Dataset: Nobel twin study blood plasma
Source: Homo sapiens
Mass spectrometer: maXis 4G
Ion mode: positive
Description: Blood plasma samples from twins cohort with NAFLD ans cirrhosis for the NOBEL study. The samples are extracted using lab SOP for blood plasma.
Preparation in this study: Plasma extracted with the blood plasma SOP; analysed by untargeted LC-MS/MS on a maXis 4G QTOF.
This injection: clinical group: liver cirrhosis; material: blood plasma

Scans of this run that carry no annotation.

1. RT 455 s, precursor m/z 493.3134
(493.3141,100)  (184.0734,28)  (104.1051,9)  (125.0004,3)  (127.0353,2)  (381.1880,2)  (155.0677,1)  (240.0998,1)  (86.0957,1)  (185.0763,1)

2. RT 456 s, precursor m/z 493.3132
(493.3126,100)  (184.0736,40)  (104.1059,14)  (478.3290,4)  (185.0728,3)  (125.0012,2)  (437.3492,2)  (201.1611,1)  (170.0465,1)  (313.2740,1)

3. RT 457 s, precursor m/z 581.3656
(581.3682,100)  (278.6910,7)  (451.2044,7)  (353.1909,7)  (579.3063,7)  (540.3281,7)  (274.0895,6)  (171.0632,6)  (205.1023,6)  (388.2032,6)

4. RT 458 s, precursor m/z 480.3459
(480.3461,100)  (104.1055,56)  (184.0718,21)  (86.0960,19)  (477.3204,14)  (124.9989,14)  (181.0267,12)  (240.1099,10)  (187.1468,8)  (339.2869,7)

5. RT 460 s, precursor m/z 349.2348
(349.2343,100)  (184.0711,17)  (189.1593,11)  (131.0835,11)  (162.8593,11)  (264.2756,11)  (329.2544,10)  (165.1109,9)  (163.1061,8)  (301.1837,8)

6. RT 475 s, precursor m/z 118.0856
(118.0858,100)  (117.9568,16)  (118.0356,5)  (118.0630,4)  (116.9707,2)

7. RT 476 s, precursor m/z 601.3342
(341.3055,100)  (342.3090,32)  (184.0729,31)  (598.3902,29)  (313.1549,14)  (104.1055,12)  (599.4031,12)  (598.8802,9)  (101.0986,8)  (89.0595,6)

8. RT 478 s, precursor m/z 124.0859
(124.0867,100)  (83.0645,11)  (79.0508,11)  (107.0591,10)

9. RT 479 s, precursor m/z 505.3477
(503.3353,100)  (184.0717,78)  (458.4125,31)  (189.1145,29)  (204.8936,29)  (184.8847,28)  (417.2454,28)  (502.6055,28)  (140.0637,27)  (327.2357,25)

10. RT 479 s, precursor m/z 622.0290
(622.0320,100)  (184.0710,11)  (415.9724,7)  (283.0197,7)  (619.3053,7)  (246.9211,6)  (89.0578,6)  (393.9723,5)  (620.3848,5)  (351.9564,4)

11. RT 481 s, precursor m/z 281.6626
(240.0984,100)  (184.0741,60)  (181.0245,39)  (124.9984,30)  (86.0952,28)  (162.9485,26)  (265.2393,18)  (185.0834,18)  (112.9910,17)  (154.9422,16)

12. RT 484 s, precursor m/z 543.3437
(341.3034,100)  (146.9796,67)  (487.2772,47)  (507.4986,45)  (488.2902,27)  (445.9928,22)  (508.0036,19)  (222.1517,18)  (236.1466,18)  (342.2535,18)

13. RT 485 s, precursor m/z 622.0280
(622.0241,100)  (248.9156,13)  (541.0273,13)  (227.9232,11)  (225.9356,10)  (184.0726,9)  (539.9980,8)  (620.3831,8)  (274.9290,8)  (287.9497,7)

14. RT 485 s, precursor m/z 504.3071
(504.3120,100)  (461.2621,68)  (341.3057,52)  (501.3210,42)  (502.3172,19)  (462.2713,17)  (195.0033,16)  (171.1160,15)  (317.1816,15)  (439.3397,15)

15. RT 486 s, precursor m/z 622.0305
(622.0309,100)  (539.9998,20)  (184.0718,19)  (246.9166,6)  (413.9674,5)  (620.4428,5)  (229.9236,5)  (558.0276,5)  (274.9331,5)  (620.3820,5)

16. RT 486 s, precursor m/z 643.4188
(643.4161,100)  (526.2850,35)  (101.0936,28)  (184.0705,26)  (197.0441,21)  (89.0580,20)  (367.2629,18)  (546.3435,18)  (624.4224,18)  (560.7487,18)

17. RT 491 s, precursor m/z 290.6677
(86.0909,100)  (85.0656,79)  (112.9893,60)  (181.0872,57)  (167.0427,56)  (258.0294,56)  (256.0057,52)  (184.0652,48)  (187.0265,48)  (238.9965,48)

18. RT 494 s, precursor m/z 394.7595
(291.1704,100)  (299.6767,45)  (309.1912,44)  (184.0712,38)  (341.2329,34)  (304.1451,33)  (232.1774,29)  (130.0499,28)  (84.0793,27)  (354.6522,27)

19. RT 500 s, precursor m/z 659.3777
(659.3817,100)  (483.3443,45)  (184.0717,21)  (657.4171,16)  (647.3412,13)  (484.3509,12)  (334.2411,12)  (488.2891,12)  (545.3222,11)  (517.1597,10)

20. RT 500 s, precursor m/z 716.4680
(716.4590,100)  (104.1078,51)  (184.0745,44)  (85.1006,18)  (252.1638,18)  (341.1635,18)  (186.1230,15)  (353.2461,15)  (329.0257,14)  (549.1561,14)

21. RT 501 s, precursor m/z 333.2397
(333.2414,100)  (331.2230,18)  (183.0814,10)  (93.0391,9)  (177.1140,9)  (227.2015,9)  (162.9431,8)  (315.2399,8)  (176.0070,8)  (133.1023,7)

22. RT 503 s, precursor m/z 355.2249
(355.2297,100)  (111.9707,9)  (293.7368,8)  (97.1145,8)  (273.2326,8)  (279.1604,8)  (185.0724,7)  (252.8945,7)  (83.0851,7)  (123.1197,7)

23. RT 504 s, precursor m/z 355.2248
(355.2239,100)  (184.0761,11)  (233.1656,9)  (265.0968,9)  (82.0278,8)  (159.1145,8)  (181.1201,8)  (296.9438,8)  (214.9096,7)  (340.3651,7)

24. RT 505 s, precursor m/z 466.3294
(466.3299,100)  (294.3177,52)  (447.3428,27)  (312.3292,26)  (397.2565,23)  (430.3414,23)  (463.3403,23)  (429.3388,21)  (445.3130,21)  (401.3378,19)

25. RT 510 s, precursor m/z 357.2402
(357.2397,100)  (355.2805,18)  (341.2536,13)  (355.2379,11)  (294.2291,8)  (334.6515,8)  (163.1417,7)  (309.1784,7)  (340.2997,6)  (134.0669,6)

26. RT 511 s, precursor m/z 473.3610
(457.3488,100)  (95.0854,95)  (109.1021,88)  (183.1241,78)  (161.1328,75)  (231.0882,61)  (303.6677,54)  (209.0812,51)  (262.0697,51)  (276.2324,50)

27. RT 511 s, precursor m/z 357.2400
(357.2389,100)  (355.2816,21)  (294.2274,19)  (228.1484,18)  (124.9984,17)  (276.1673,16)  (294.2518,16)  (319.2636,16)  (145.0517,15)  (137.0462,15)

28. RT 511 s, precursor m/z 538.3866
(184.0743,100)  (538.3934,95)  (104.1049,22)  (355.3105,18)  (535.2657,17)  (89.0587,16)  (507.5015,15)  (498.4970,14)  (185.7922,13)  (521.4144,13)

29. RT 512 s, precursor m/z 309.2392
(309.2397,100)  (286.1511,16)  (306.6864,12)  (165.1600,9)  (170.1055,9)  (179.0889,8)  (98.1048,8)  (179.0420,8)  (307.1695,8)  (108.0722,8)

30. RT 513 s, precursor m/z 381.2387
(381.2409,100)  (345.2870,21)  (379.2266,18)  (264.2662,15)  (257.0596,15)  (343.0918,14)  (364.2937,14)  (107.0503,12)  (123.1182,12)  (152.1367,11)

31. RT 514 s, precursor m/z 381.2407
(381.2430,100)  (379.1750,17)  (363.2825,16)  (227.1051,11)  (287.1014,11)  (379.2532,11)  (344.2078,10)  (119.0873,9)  (225.0434,9)  (145.0810,9)

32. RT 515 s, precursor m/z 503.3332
(503.3344,100)  (161.1108,13)  (501.3350,10)  (501.3919,10)  (314.3063,8)  (133.0909,8)  (175.1562,8)  (279.2202,7)  (487.9571,7)  (403.1807,7)

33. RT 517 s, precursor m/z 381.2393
(381.2421,100)  (350.6622,7)  (122.1035,6)  (305.0956,6)  (307.1523,5)  (363.1210,5)  (347.2969,5)  (198.0983,4)  (175.1467,4)  (379.1889,4)

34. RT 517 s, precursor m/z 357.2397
(357.2383,100)  (189.1651,21)  (184.0693,18)  (355.3160,18)  (203.1770,15)  (161.1380,14)  (93.0672,13)  (222.9724,13)  (95.0215,12)  (195.1401,12)

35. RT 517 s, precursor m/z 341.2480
(341.2487,100)  (309.2206,21)  (143.0910,14)  (161.1298,13)  (155.0864,12)  (131.0852,12)  (175.1069,12)  (185.1319,12)  (279.1188,11)  (105.0658,10)

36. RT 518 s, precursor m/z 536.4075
(536.4085,100)  (184.0741,61)  (104.1069,56)  (86.0968,14)  (125.0009,13)  (534.3991,4)  (533.3483,4)  (368.1973,3)  (103.0713,2)  (279.2278,2)

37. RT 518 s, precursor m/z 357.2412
(357.2420,100)  (355.2808,14)  (184.0745,12)  (355.2254,10)  (101.0580,8)  (262.2481,8)  (344.2012,7)  (332.3067,7)  (239.1428,6)  (235.1323,6)

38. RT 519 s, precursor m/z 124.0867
(124.0851,100)  (115.9621,7)

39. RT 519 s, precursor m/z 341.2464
(341.2506,100)  (117.0665,23)  (91.0516,23)  (129.0657,16)  (213.1615,15)  (225.1592,13)  (284.1436,12)  (184.0692,11)  (157.0188,11)  (219.1413,10)

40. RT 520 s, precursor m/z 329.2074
(329.2083,100)  (77.0048,18)  (81.0676,16)  (118.0864,12)  (257.0666,11)  (145.1045,11)  (256.9421,11)  (95.0125,11)  (159.0815,10)  (284.1697,10)

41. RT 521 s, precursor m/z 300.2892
(300.2927,100)  (283.2577,17)  (153.1281,13)  (296.6739,13)  (85.0634,13)  (215.1511,13)  (139.1531,11)  (127.0729,10)  (83.0870,10)  (218.0901,9)

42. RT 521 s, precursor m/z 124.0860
(124.0862,100)  (83.0613,13)  (95.0709,11)

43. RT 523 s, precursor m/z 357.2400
(357.2406,100)  (355.2837,27)  (265.2589,4)  (291.2798,3)  (332.2958,3)  (348.1745,3)  (125.0030,3)  (239.1193,3)  (184.0783,3)  (339.2171,3)

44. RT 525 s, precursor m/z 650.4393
(184.0724,100)  (650.4413,51)  (124.9983,5)  (185.0766,4)  (333.2438,4)  (337.2279,3)  (212.9445,2)  (647.4766,2)  (102.0940,2)  (246.1971,2)

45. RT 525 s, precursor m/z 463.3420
(445.3322,100)  (461.3251,74)  (463.3432,52)  (427.3190,44)  (447.3487,40)  (289.2189,39)  (429.3307,38)  (123.0807,34)  (293.2277,34)  (349.2403,34)

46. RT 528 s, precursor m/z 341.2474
(341.2483,100)  (189.1245,17)  (117.0666,16)  (213.1668,16)  (95.0863,14)  (135.1181,13)  (183.1173,13)  (169.1046,13)  (181.0998,13)  (209.1321,13)

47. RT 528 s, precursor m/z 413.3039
(413.3044,100)  (109.0994,21)  (135.1156,19)  (157.0995,18)  (121.0977,17)  (395.2885,15)  (320.1966,13)  (295.2001,13)  (189.1326,11)  (337.2034,10)

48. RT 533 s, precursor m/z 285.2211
(129.0704,100)  (183.1220,56)  (267.1954,51)  (121.1026,46)  (153.1275,44)  (269.2536,44)  (165.0526,43)  (279.8828,43)  (111.1147,42)  (266.1025,38)

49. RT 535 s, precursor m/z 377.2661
(377.2666,100)  (375.2484,8)  (351.2886,8)  (375.2874,7)  (135.0846,5)  (284.1943,5)  (131.0014,5)  (309.2267,4)  (359.1832,4)  (182.0801,4)

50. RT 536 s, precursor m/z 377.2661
(377.2668,100)  (375.1979,4)  (337.2068,4)  (84.0895,3)  (333.2841,3)  (374.7531,3)  (159.1210,3)  (375.2895,3)  (225.1555,3)  (320.1928,3)

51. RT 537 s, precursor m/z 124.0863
(124.0867,100)  (79.0534,7)

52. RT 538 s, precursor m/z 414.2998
(335.1914,100)  (414.2997,35)  (184.0751,32)  (199.1656,30)  (340.2745,28)  (317.1712,25)  (235.2007,24)  (339.2703,23)  (349.2814,22)  (357.2337,22)

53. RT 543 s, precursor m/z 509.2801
(509.2808,100)  (507.3661,30)  (339.2502,5)  (506.3459,3)  (453.2175,3)  (471.3453,3)  (457.3743,2)  (507.2747,2)  (491.3622,2)  (273.1672,2)

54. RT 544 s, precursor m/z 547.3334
(487.2992,100)  (375.1720,88)  (263.0460,42)  (431.2318,39)  (319.1086,35)  (488.3031,32)  (509.2783,20)  (376.1778,18)  (432.2385,11)  (264.0479,10)

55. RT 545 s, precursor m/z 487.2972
(375.1726,100)  (431.2355,89)  (487.2981,82)  (263.0455,70)  (319.1092,51)  (376.1780,29)  (432.2387,26)  (320.1148,11)  (264.0502,10)  (299.2580,6)

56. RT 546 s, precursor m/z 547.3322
(375.1722,100)  (487.2953,76)  (263.0472,50)  (319.1097,39)  (431.2350,27)  (488.3036,23)  (509.2791,21)  (376.1763,15)  (432.2357,11)  (489.2969,7)

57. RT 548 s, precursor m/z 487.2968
(375.1730,100)  (431.2349,97)  (487.3012,93)  (319.1088,57)  (263.0467,47)  (432.2401,34)  (376.1764,27)  (320.1131,7)  (377.1778,6)  (264.0468,6)

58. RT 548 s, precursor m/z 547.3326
(487.2971,100)  (375.1725,91)  (263.0461,51)  (319.1092,44)  (431.2374,35)  (488.3022,29)  (509.2804,22)  (184.0724,14)  (432.2362,14)  (376.1776,12)

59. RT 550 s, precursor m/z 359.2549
(359.2566,100)  (357.2367,13)  (184.0704,10)  (357.1963,8)  (333.8036,7)  (173.0084,7)  (235.9733,6)  (203.1070,5)  (254.0301,5)  (159.1151,5)

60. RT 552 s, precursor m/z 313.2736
(313.2749,100)  (239.2375,15)  (81.0685,11)  (281.1363,10)  (295.2216,8)  (303.1606,7)  (292.1421,7)  (259.8638,7)  (271.1413,7)  (111.1163,7)

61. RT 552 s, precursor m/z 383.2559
(383.2513,100)  (361.2470,14)  (375.2618,13)  (161.1259,11)  (381.2492,11)  (381.3271,11)  (381.1981,10)  (87.0437,10)  (173.1308,10)  (317.2467,10)

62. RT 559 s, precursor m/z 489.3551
(489.3557,100)  (487.3382,32)  (375.1707,19)  (263.0462,15)  (487.3019,11)  (431.2324,9)  (319.1064,8)  (486.3268,4)  (473.3632,4)  (376.1806,3)

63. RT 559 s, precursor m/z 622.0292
(622.0286,100)  (540.0032,12)  (331.2198,9)  (289.9445,6)  (246.9187,6)  (477.9855,5)  (475.9958,5)  (558.0132,5)  (228.9137,5)  (620.4522,5)

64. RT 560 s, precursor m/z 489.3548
(489.3573,100)  (487.3382,22)  (319.1085,7)  (431.2330,7)  (375.1746,6)  (263.0452,6)  (473.3656,3)  (432.2307,3)  (145.0989,3)  (377.2697,2)

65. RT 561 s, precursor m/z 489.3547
(489.3561,100)  (487.3384,15)  (431.2412,6)  (375.1702,6)  (487.2944,5)  (81.0692,3)  (263.0468,3)  (319.1071,3)  (475.3831,3)  (473.3576,2)

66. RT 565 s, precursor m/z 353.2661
(351.2294,100)  (184.0733,56)  (353.2647,41)  (264.2676,22)  (331.2991,14)  (124.9972,14)  (230.1369,14)  (329.1591,12)  (351.1730,8)  (98.9835,7)

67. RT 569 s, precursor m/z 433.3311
(433.3295,100)  (95.0852,24)  (149.1341,19)  (184.0708,19)  (431.3065,18)  (86.0956,14)  (207.0309,14)  (431.3435,14)  (203.1415,12)  (227.1798,12)

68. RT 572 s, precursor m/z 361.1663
(361.1630,100)  (231.0318,58)  (211.0252,44)  (185.0076,41)  (223.0287,39)  (229.0333,39)  (249.0424,38)  (170.9949,37)  (225.0415,33)  (203.0159,30)

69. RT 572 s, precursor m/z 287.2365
(287.2392,100)  (105.0687,31)  (157.1039,30)  (269.2267,20)  (131.0976,18)  (121.1001,18)  (173.1340,17)  (213.1637,17)  (109.0657,14)  (119.0820,14)

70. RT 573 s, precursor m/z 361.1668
(361.1692,100)  (229.0355,40)  (166.9999,32)  (140.9828,25)  (211.0291,23)  (359.1546,23)  (249.0455,21)  (265.0626,20)  (241.0448,19)  (168.9750,18)

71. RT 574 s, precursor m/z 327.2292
(327.2322,100)  (325.2091,18)  (325.2753,15)  (260.0009,12)  (215.8766,11)  (251.1121,11)  (197.0807,10)  (239.2338,10)  (175.1707,9)  (133.1020,9)

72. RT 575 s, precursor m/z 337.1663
(337.1658,100)  (189.0053,23)  (170.9943,20)  (335.1461,14)  (225.0397,12)  (182.9944,11)  (203.0193,11)  (179.0324,10)  (239.0642,10)  (199.0252,9)

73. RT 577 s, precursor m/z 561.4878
(263.2367,100)  (561.4886,63)  (245.2259,52)  (97.1002,35)  (111.1157,29)  (83.0847,27)  (559.3950,23)  (281.2478,22)  (125.1324,22)  (264.2399,21)

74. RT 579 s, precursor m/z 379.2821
(379.2816,100)  (109.1006,21)  (337.1506,18)  (321.2349,17)  (377.2772,15)  (174.9909,13)  (377.1425,13)  (156.9909,12)  (337.2147,11)  (343.3084,11)

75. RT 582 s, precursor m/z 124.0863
(124.0859,100)  (79.0558,4)

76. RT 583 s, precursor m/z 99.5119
(97.0101,100)  (88.0018,62)  (78.9994,16)  (91.0069,11)  (98.0060,11)

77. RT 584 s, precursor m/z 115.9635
(115.9624,100)  (92.9476,22)

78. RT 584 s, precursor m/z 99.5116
(97.0081,100)  (93.0624,36)  (88.0051,34)  (78.9978,32)

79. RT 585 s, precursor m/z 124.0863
(124.0872,100)  (115.9644,4)

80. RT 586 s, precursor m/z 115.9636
(115.9629,100)  (102.9444,8)

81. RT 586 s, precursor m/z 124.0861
(124.0862,100)  (105.0707,5)

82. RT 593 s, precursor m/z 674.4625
(545.3134,100)  (323.1830,81)  (219.1736,73)  (267.1204,43)  (324.1876,43)  (268.1270,40)  (184.0720,35)  (163.1125,34)  (546.3101,29)  (527.3012,27)

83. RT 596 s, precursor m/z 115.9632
(115.9628,100)  (116.0694,11)  (115.9902,5)

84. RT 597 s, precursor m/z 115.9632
(115.9635,100)  (102.9426,6)

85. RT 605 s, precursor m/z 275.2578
(257.2476,100)  (89.0580,31)  (133.0189,30)  (233.1527,27)  (85.0971,14)  (258.9092,12)

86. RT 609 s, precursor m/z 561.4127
(561.4149,100)  (559.3971,17)  (184.0738,10)  (339.2506,6)  (86.0962,4)  (559.4604,4)  (191.1035,3)  (425.2923,3)  (337.2519,3)  (559.1297,3)

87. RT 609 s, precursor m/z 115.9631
(115.9643,100)  (92.9455,6)

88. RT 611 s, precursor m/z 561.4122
(561.4132,100)  (543.4005,3)  (559.3925,3)  (337.2337,2)  (559.1288,2)  (405.3063,2)  (140.0669,1)  (424.3567,1)  (203.1768,1)  (525.2442,1)

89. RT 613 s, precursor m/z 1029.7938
(561.4131,100)  (562.4146,35)  (491.3699,13)  (563.4192,12)  (184.0724,4)  (559.3984,4)  (492.3682,3)  (564.4283,3)  (558.3918,2)  (416.3469,2)

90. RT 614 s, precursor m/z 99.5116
(88.0038,100)  (97.0089,61)  (98.0076,51)  (79.0009,21)  (79.9974,18)  (83.9951,11)  (88.9999,9)

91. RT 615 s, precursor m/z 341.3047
(341.3059,100)  (339.2914,12)  (339.2224,12)  (265.2609,11)  (321.2089,8)  (125.1014,7)  (283.2773,7)  (284.2639,6)  (176.9879,6)  (203.0268,6)

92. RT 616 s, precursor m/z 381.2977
(381.2978,100)  (357.1931,12)  (339.1847,7)  (203.0202,5)  (359.1894,5)  (341.1765,4)  (189.0044,3)  (185.0102,3)  (340.1829,3)  (199.0250,3)

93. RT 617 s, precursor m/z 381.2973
(381.2981,100)  (357.1960,33)  (339.1802,22)  (359.1895,14)  (189.0051,13)  (341.1767,11)  (358.1995,10)  (185.0107,10)  (340.1895,6)  (170.9972,6)

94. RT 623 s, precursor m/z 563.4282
(563.4296,100)  (339.2508,54)  (561.4136,15)  (340.2538,9)  (247.1645,7)  (387.2757,7)  (341.3050,4)  (387.7787,3)  (433.2504,3)  (337.2316,2)

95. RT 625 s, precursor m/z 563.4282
(563.4291,100)  (339.2506,77)  (340.2567,15)  (247.1675,9)  (561.4088,5)  (387.2760,3)  (341.3038,2)  (341.2556,2)  (387.7774,2)  (248.1724,2)

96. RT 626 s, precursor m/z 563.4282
(563.4299,100)  (339.2514,59)  (561.4099,12)  (340.2506,12)  (247.1650,8)  (283.2607,3)  (265.2499,3)  (341.2592,2)  (387.7748,2)  (387.2796,2)

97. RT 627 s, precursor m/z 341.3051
(339.1722,100)  (308.1810,92)  (237.1098,79)  (155.1037,77)  (267.2655,77)  (265.2567,69)  (153.1321,68)  (307.2756,66)  (116.9562,65)  (144.9948,65)

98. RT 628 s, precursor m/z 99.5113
(97.0089,100)  (88.0028,64)  (98.0063,48)  (97.0359,16)

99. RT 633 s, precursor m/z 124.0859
(124.0857,100)  (106.9387,4)  (83.0598,3)

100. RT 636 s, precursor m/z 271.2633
(97.0675,100)  (139.1141,100)  (85.1006,81)  (135.1153,79)  (89.0620,65)  (252.9586,57)  (231.1206,52)  (83.0843,45)  (87.0433,45)  (103.0765,45)

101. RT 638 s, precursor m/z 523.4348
(391.3561,100)  (503.4117,89)  (405.3766,59)  (523.4289,55)  (184.0732,53)  (129.0543,43)  (123.1178,38)  (485.3976,34)  (81.0662,33)  (521.4081,33)

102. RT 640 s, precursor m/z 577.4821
(577.4874,100)  (575.4677,52)  (463.3694,42)  (279.2251,41)  (558.4568,38)  (81.0702,33)  (85.1015,28)  (123.1167,28)  (557.4498,26)  (147.1149,25)

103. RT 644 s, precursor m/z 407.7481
(337.1676,100)  (184.0748,58)  (86.0949,31)  (339.1617,30)  (334.1685,26)  (407.7476,24)  (124.9998,22)  (163.0165,20)  (199.0279,17)  (189.0013,16)

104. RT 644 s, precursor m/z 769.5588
(184.0730,100)  (627.5361,33)  (628.5383,14)  (758.5689,12)  (341.3042,11)  (185.0764,10)  (125.0019,6)  (597.4812,5)  (629.5367,5)  (146.9809,5)

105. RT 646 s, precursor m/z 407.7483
(337.1667,100)  (184.0731,48)  (339.1603,25)  (124.9989,25)  (163.0150,22)  (86.0950,22)  (334.1709,18)  (338.1674,17)  (225.0388,15)  (189.0045,14)

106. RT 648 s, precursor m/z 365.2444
(365.2441,100)  (184.0720,14)  (236.2357,10)  (284.2902,6)  (356.2249,6)  (265.0510,4)  (99.1184,4)  (95.0850,4)  (154.1639,4)  (149.0559,4)

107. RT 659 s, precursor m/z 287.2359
(287.2378,100)  (131.0815,29)  (262.8918,23)  (269.2316,23)  (157.1015,22)  (129.0674,16)  (105.0692,14)  (175.1089,14)  (119.0861,13)  (135.1169,13)

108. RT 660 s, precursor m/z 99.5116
(88.0019,100)  (89.0017,100)  (98.0074,73)  (92.9462,41)  (93.0013,36)  (97.0077,28)

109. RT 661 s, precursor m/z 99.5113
(97.0090,100)  (88.0043,28)  (83.9974,16)  (78.9994,16)  (98.0051,11)  (92.9471,4)

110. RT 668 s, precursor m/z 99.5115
(97.0077,100)  (88.0036,63)  (98.0092,16)  (89.9997,14)  (88.9973,5)

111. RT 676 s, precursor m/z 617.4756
(617.4760,100)  (337.2349,11)  (615.4604,8)  (339.2491,2)  (335.2245,2)  (540.0036,2)  (615.3879,2)  (95.0828,1)  (123.0768,1)  (77.0391,1)

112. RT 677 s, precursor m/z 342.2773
(184.0735,100)  (262.2529,59)  (185.0777,19)  (263.2577,11)  (342.2740,11)  (86.0968,9)  (256.2696,9)  (98.0979,8)  (264.2568,8)  (92.0617,7)

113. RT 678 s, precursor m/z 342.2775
(184.0734,100)  (262.2531,40)  (263.2606,20)  (124.9973,13)  (81.0701,11)  (185.0730,9)  (147.1180,8)  (215.9534,7)  (239.2340,7)  (285.2906,7)

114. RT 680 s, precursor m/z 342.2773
(184.0732,100)  (262.2536,74)  (340.3465,43)  (263.2545,30)  (174.0166,14)  (177.1638,14)  (178.0450,14)  (86.0990,13)  (338.1583,12)  (83.0837,12)

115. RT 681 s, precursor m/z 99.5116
(97.0083,100)  (79.0000,39)  (88.0043,30)  (98.0035,19)  (89.0002,16)

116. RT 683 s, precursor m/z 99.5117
(97.0100,100)  (88.0052,94)  (79.0003,41)  (89.0007,12)  (80.9382,10)

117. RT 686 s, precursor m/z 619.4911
(617.4756,100)  (619.4932,97)  (339.2507,55)  (337.2347,42)  (338.2376,8)  (616.4721,5)  (557.4550,5)  (341.2554,5)  (189.1162,4)  (340.2506,4)

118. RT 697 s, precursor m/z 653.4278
(391.1986,100)  (653.4273,39)  (393.1948,30)  (371.1728,19)  (389.1844,17)  (392.2043,17)  (373.1859,12)  (262.0357,10)  (375.1906,7)  (185.0119,7)
